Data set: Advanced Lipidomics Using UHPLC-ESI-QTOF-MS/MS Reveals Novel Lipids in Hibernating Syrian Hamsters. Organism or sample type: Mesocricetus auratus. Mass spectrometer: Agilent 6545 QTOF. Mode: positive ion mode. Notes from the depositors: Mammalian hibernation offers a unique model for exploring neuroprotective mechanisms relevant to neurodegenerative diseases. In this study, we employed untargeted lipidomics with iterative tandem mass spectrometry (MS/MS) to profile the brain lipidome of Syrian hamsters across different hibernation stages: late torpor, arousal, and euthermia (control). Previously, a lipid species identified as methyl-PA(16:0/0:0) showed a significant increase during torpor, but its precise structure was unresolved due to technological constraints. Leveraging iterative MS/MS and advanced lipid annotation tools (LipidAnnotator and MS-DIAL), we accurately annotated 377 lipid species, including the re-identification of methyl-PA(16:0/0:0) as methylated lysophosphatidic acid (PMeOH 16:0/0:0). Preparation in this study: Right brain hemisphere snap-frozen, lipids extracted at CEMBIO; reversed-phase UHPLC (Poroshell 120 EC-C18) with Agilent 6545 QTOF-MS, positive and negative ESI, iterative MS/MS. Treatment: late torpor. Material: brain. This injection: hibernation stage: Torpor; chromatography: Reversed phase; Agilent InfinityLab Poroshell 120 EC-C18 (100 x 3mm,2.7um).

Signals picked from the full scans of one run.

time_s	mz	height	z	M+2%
42	345.087	1.8e4	-	-
42	327.080	5.0e3	1	-
42	305.098	3.8e3	-	-
43	130.051	2.0e5	1	-
43	148.061	7.2e4	1	-
43	102.056	3.0e4	-	-
43	129.067	6.3e3	-	-
43	258.111	5.8e3	-	-
43	139.051	4.3e3	-	-
44	132.077	1.0e6	1	-
44	162.113	1.4e5	1	-
44	160.133	9.7e3	-	-
44	146.118	3.7e3	-	-
45	104.108	6.1e6	1	-
45	134.118	5.6e4	1	-
45	126.022	3.4e4	-	-
45	432.281	3.1e4	1	-
45	476.307	3.0e4	1	-
45	170.033	2.7e4	-	-
45	520.333	2.2e4	1	-
45	564.359	1.6e4	1	-
45	136.048	1.2e4	-	-
45	221.186	1.1e4	-	-
45	102.092	1.0e4	1	-
45	497.236	8.5e3	-	-
45	608.385	8.4e3	1	-
45	541.262	6.7e3	-	-
45	169.986	5.6e3	-	-
45	652.411	4.6e3	-	-
46	388.254	2.4e4	1	-
46	344.228	1.7e4	1	-
46	409.184	1.3e4	-	-
46	453.210	1.1e4	-	-
46	283.175	7.4e3	1	-
46	327.201	6.0e3	1	-
46	159.028	5.7e3	-	-
46	277.105	5.1e3	-	-
46	300.202	4.7e3	-	-
47	137.046	1.7e5	1	-
47	114.067	2.5e4	1	-
47	104.071	1.5e4	-	-
47	116.071	1.2e4	1	-
47	152.105	1.0e4	-	-
47	239.149	6.6e3	1	23
47	150.111	5.4e3	-	-
48	147.077	1.8e4	-	-
48	123.055	1.4e4	-	-
48	226.180	5.1e3	-	-
49	120.082	1.0e4	-	-
49	150.055	1.0e4	-	-
49	166.086	4.1e3	-	-
53	316.212	6.1e3	1	-
54	225.131	9.9e3	-	-
54	228.196	4.9e3	1	-
58	418.243	6.5e3	1	-
58	459.270	5.3e3	1	-
59	223.116	5.5e3	-	-
60	175.119	1.1e4	1	-
60	184.073	4.7e3	-	-
65	473.266	9.4e5	1	4
65	415.212	1.2e5	1	4
65	432.238	5.1e4	1	5
65	489.296	6.0e3	1	-
65	281.139	3.9e3	1	-
67	194.118	8.0e3	-	-
68	398.312	4.1e3	-	-
73	285.229	4.6e3	-	-
75	343.296	7.9e3	1	-
88	148.097	7.2e3	-	-
91	244.263	4.2e3	1	-
95	224.128	6.8e4	-	-
106	222.112	3.5e4	-	-
122	544.340	4.4e3	1	-
123	526.292	6.4e3	-	-
126	568.339	1.2e4	1	8
127	288.290	4.4e4	1	2
128	502.292	4.5e3	1	-
131	544.340	1.8e4	1	7
132	526.293	3.2e4	1	6
132	548.274	5.2e3	1	-
133	666.433	4.6e3	1	-
136	502.292	2.8e4	1	4
136	524.276	5.2e3	1	-
136	284.331	4.6e3	1	-
144	556.441	3.8e3	1	-
145	400.342	5.2e3	1	-
146	496.340	2.1e4	1	4
147	512.415	4.8e3	1	-
150	468.389	4.7e3	-	-
151	288.290	3.5e4	1	2
154	424.363	4.5e3	-	-
156	522.355	1.8e4	1	6
156	412.389	9.3e3	1	-
156	426.358	4.0e3	1	-
157	496.340	1.8e5	1	3
157	518.322	8.9e3	1	-
157	104.107	5.0e3	-	-
157	554.392	4.4e3	1	-
162	410.374	1.0e4	1	-
162	480.309	3.8e3	1	-
162	352.321	3.6e3	1	-
163	454.293	1.7e4	1	6
163	476.275	3.8e3	1	-
167	522.356	8.0e4	1	5
167	407.255	8.6e3	1	6
167	544.337	4.5e3	1	-
173	480.308	2.3e4	1	6
173	502.290	4.4e3	1	-
175	530.324	5.6e3	1	-
176	526.314	3.9e3	1	-
178	425.266	3.8e3	1	-
181	316.321	4.7e4	1	2
185	438.297	5.6e3	1	-
185	371.101	5.4e3	1	24
185	554.175	4.9e3	1	29
191	128.954	7.6e3	-	-
192	300.289	3.9e3	-	-
194	464.314	1.0e4	1	-
197	430.389	7.0e3	1	5
198	412.389	8.7e3	1	5
203	326.305	7.1e3	1	-
203	482.324	4.5e3	1	-
203	496.420	4.0e3	-	-
207	316.321	1.9e4	1	-
208	524.371	3.7e4	1	5
213	353.267	6.1e4	1	3
213	727.601	1.2e4	1	10
213	331.284	8.0e3	1	-
213	683.543	7.6e3	1	-
214	482.324	4.9e4	1	4
214	504.306	8.7e3	1	5
214	369.240	5.7e3	1	12
214	526.288	5.2e3	1	-
224	444.380	8.6e4	1	4
224	228.196	9.1e3	1	-
224	408.308	5.0e3	-	-
225	452.394	4.5e3	-	-
226	628.194	1.3e4	1	45
226	669.221	6.5e3	1	51
235	466.329	7.4e3	1	-
236	444.380	8.9e4	1	4
236	228.196	7.3e3	1	-
236	408.309	3.9e3	-	-
253	381.297	7.2e3	-	-
257	369.384	3.8e3	1	-
259	743.240	1.3e4	1	50
260	381.298	9.6e4	1	3
260	359.316	3.4e4	1	3
260	702.213	2.0e4	1	52
260	376.342	1.4e4	-	-
260	341.305	9.2e3	1	-
260	783.663	5.2e3	1	16
260	805.540	5.2e3	1	19
261	391.284	2.3e4	1	-
261	449.337	1.5e4	1	7
261	382.441	1.4e4	1	5
261	739.606	1.1e4	1	14
261	397.271	7.6e3	1	-
261	149.023	6.6e3	1	-
265	371.316	9.3e3	1	6
282	368.425	2.5e4	1	-
282	642.210	3.8e3	-	-
290	776.232	2.0e4	1	54
290	817.259	2.0e4	1	59
297	419.315	3.7e3	-	-
299	338.342	3.6e4	1	3
303	1087.025	6.8e3	2	-
303	657.235	4.8e3	1	9
303	1098.015	4.2e3	2	-
303	1076.032	4.2e3	2	-
304	1065.041	6.3e3	2	-
321	716.229	3.8e3	1	46
328	850.250	1.4e4	1	57
329	891.277	1.6e4	1	73
332	952.466	5.8e3	2	-
332	963.457	4.4e3	2	-
333	657.235	1.4e4	1	7
333	941.475	7.3e3	2	-
333	1181.751	4.7e3	1	29
333	1203.732	3.8e3	1	32
335	505.396	4.2e3	1	-
348	429.373	4.6e3	-	-
362	599.503	1.9e4	1	10
363	881.514	7.2e3	1	16
363	859.533	6.3e3	1	14
363	903.496	3.9e3	1	18
370	625.519	9.0e3	1	13
370	907.529	4.2e3	1	14
370	885.548	4.2e3	1	14
370	878.568	3.7e3	1	17
373	1568.864	4.0e3	1	36
373	1546.882	3.7e3	1	41
374	589.461	1.3e4	1	10
376	531.408	3.6e3	1	16
379	965.296	1.1e4	1	82
379	925.270	8.2e3	1	42
379	924.269	8.1e3	-	-
379	836.522	5.0e3	1	14
384	854.569	6.3e3	1	22
384	744.597	4.4e3	1	17
384	726.587	4.1e3	1	-
394	812.523	4.1e3	1	-
397	739.524	4.1e3	1	23
398	830.568	4.3e3	1	18
399	728.603	9.7e3	1	12
399	750.585	4.2e3	1	16
420	577.519	4.2e3	1	16
434	640.587	1.4e4	1	9
435	395.305	1.2e4	-	-
435	443.305	1.1e4	-	-
435	725.557	5.6e3	1	-
436	423.337	8.4e3	1	10
437	703.575	1.1e5	1	8
437	627.535	7.7e4	1	9
437	887.564	2.4e4	1	15
437	909.546	2.0e4	1	16
437	931.528	1.0e4	1	16
437	945.617	6.0e3	1	18
437	656.539	5.9e3	1	-
438	577.519	1.1e4	1	9
438	904.590	5.5e3	1	24
438	598.486	4.6e3	1	-
439	706.539	1.1e5	1	8
439	369.351	1.4e4	1	6
440	764.591	1.9e4	1	11
443	429.289	9.8e3	1	8
443	457.321	7.7e3	1	-
443	894.596	3.9e3	1	24
444	409.321	9.9e3	1	7
444	437.352	3.7e3	-	-
445	984.492	4.5e3	1	-
446	594.557	1.9e4	1	8
446	880.507	1.5e4	1	16
446	902.489	9.0e3	1	16
447	864.623	7.9e4	1	12
447	858.525	3.3e4	1	14
447	998.288	4.4e3	1	74
448	806.571	3.0e5	1	10
448	836.544	1.3e5	1	12
448	828.551	1.1e4	1	15
448	1039.314	5.7e3	1	93
450	762.528	1.3e4	1	-
453	729.590	1.7e4	1	10
453	1235.843	5.8e3	1	43
455	732.555	2.4e5	1	8
455	754.535	8.6e3	1	12
460	832.585	4.7e4	1	13
460	790.607	3.1e4	1	11
460	840.554	6.2e3	1	20
461	764.524	2.2e5	1	9
461	786.504	3.3e4	1	-
461	822.575	1.7e4	1	13
461	808.486	1.4e4	1	-
461	890.638	1.2e4	1	19
466	788.542	1.1e4	1	-
468	782.571	5.5e5	1	9
468	840.623	8.7e4	1	12
468	804.551	1.9e4	1	-
468	690.506	4.2e3	1	11
472	834.511	4.4e3	1	-
473	790.538	5.1e4	1	12
473	812.537	1.1e4	1	16
475	522.597	6.5e3	1	9
480	830.566	3.9e3	1	-
481	758.570	1.2e5	1	10
481	808.585	7.4e4	1	12
481	816.622	1.2e4	1	15
481	866.637	8.0e3	1	16
481	798.575	6.1e3	1	13
481	716.522	5.9e3	1	12
481	780.551	5.3e3	1	-
482	740.523	1.3e5	1	9
482	762.506	2.2e4	1	-
482	784.486	9.0e3	1	-
491	720.554	1.5e4	1	11
492	881.564	6.1e3	1	18
494	810.503	6.0e3	1	-
495	766.539	6.4e4	1	12
495	788.523	1.1e4	1	-
496	784.584	1.1e4	1	13
508	746.569	1.7e4	1	-
510	742.538	3.9e3	1	18
514	748.528	1.3e5	1	9
514	770.509	2.1e4	1	12
514	792.491	9.2e3	1	14
514	806.578	4.3e3	1	-
515	784.585	1.4e4	1	14
515	808.584	1.1e4	1	-
520	605.550	4.2e3	1	14
526	796.525	9.5e3	1	16
527	774.543	5.3e4	1	13
527	818.506	4.9e3	1	15
529	766.580	4.0e4	1	11
529	744.598	2.1e4	1	14
529	802.651	5.5e3	1	17
530	726.588	1.6e4	1	13
532	766.539	8.6e3	1	15
534	750.543	1.0e4	1	12
536	668.618	1.4e4	1	-
539	596.573	7.9e4	1	7
539	538.519	1.5e4	1	10
539	560.501	1.2e4	1	7
539	520.509	9.8e3	1	7
539	621.520	3.7e3	-	-
540	724.528	7.3e4	1	9
540	746.509	1.3e4	1	-
540	768.491	5.7e3	1	15
541	754.538	3.6e3	1	-
545	782.580	4.3e3	1	-
546	836.594	3.7e3	1	-
547	731.609	9.8e5	1	9
547	104.107	5.2e3	-	-
548	753.589	1.1e5	1	10
548	789.659	7.1e3	1	16
548	784.585	6.0e3	1	16
548	769.561	4.3e3	1	17
549	755.070	4.4e3	1	-
550	1465.166	3.7e3	1	44
551	1490.113	4.2e3	1	45
552	734.572	4.5e6	1	10
552	792.625	1.4e6	1	10
552	756.553	3.1e5	1	8
552	1468.131	2.1e4	1	37
552	838.555	1.8e4	1	-
552	757.054	9.1e3	-	-
552	841.529	6.0e3	1	15
553	772.525	3.2e4	1	15
553	864.549	6.0e3	1	15
554	868.653	9.5e3	1	16
555	750.544	1.1e5	1	10
555	810.601	3.2e4	1	12
555	808.596	8.7e3	1	-
555	794.507	6.5e3	1	-
562	840.573	7.2e3	1	18
562	726.543	5.5e3	1	13
563	750.585	4.0e4	1	10
563	786.657	2.6e4	1	14
564	834.602	1.6e5	1	12
564	892.654	3.5e4	1	17
564	728.603	2.2e4	1	10
565	856.582	9.3e3	1	16
566	622.589	2.1e5	1	7
566	586.517	2.9e4	1	9
567	564.535	4.5e4	1	9
567	546.524	2.3e4	1	9
569	864.570	2.1e4	1	13
570	760.588	6.0e6	1	11
570	818.641	1.6e6	1	11
570	782.569	4.2e5	1	8
570	1520.163	3.7e4	1	42
570	798.541	2.0e4	1	16
570	783.069	1.6e4	-	-
570	890.564	6.9e3	1	16
570	1542.142	6.1e3	1	47
570	540.303	4.1e3	-	-
571	867.544	6.8e3	1	17
571	824.556	3.8e3	1	17
571	840.526	3.7e3	-	-
573	768.554	1.7e4	1	14
573	860.616	4.2e3	1	16
575	790.558	1.8e4	1	-
576	812.540	4.9e3	1	-
577	680.480	5.8e3	1	12
578	721.509	5.5e5	1	8
578	663.454	1.7e5	1	8
578	685.435	7.3e3	1	14
583	792.555	3.6e5	1	10
583	814.536	5.9e4	1	11
583	850.607	4.3e4	1	15
583	836.518	2.1e4	1	13
583	768.594	6.0e3	1	-
583	429.289	4.4e3	1	-
583	918.520	3.6e3	1	22
584	808.582	1.0e4	1	-
584	409.321	5.6e3	1	-
584	443.305	5.0e3	1	11
584	782.650	4.0e3	1	17
585	844.654	5.4e4	1	12
585	395.305	6.3e3	1	8
585	423.336	5.1e3	1	10
586	786.602	1.5e5	1	9
586	800.660	4.2e3	1	18
586	826.676	7.4e3	1	18
586	808.666	5.7e3	1	-
586	848.658	4.9e3	1	-
587	776.591	4.8e3	1	18
589	718.538	4.5e4	1	10
589	740.520	8.8e3	1	12
590	868.654	2.4e4	1	14
590	762.502	3.7e3	1	15
592	810.602	2.1e5	1	9
594	832.582	8.2e3	1	-
598	750.543	4.8e3	1	-
601	748.584	5.3e3	1	-
602	595.588	4.8e3	1	10
602	550.628	3.9e3	-	-
603	733.621	1.1e4	1	11
603	836.616	5.5e3	1	18
604	537.395	1.1e4	1	-
605	533.442	6.0e3	-	-
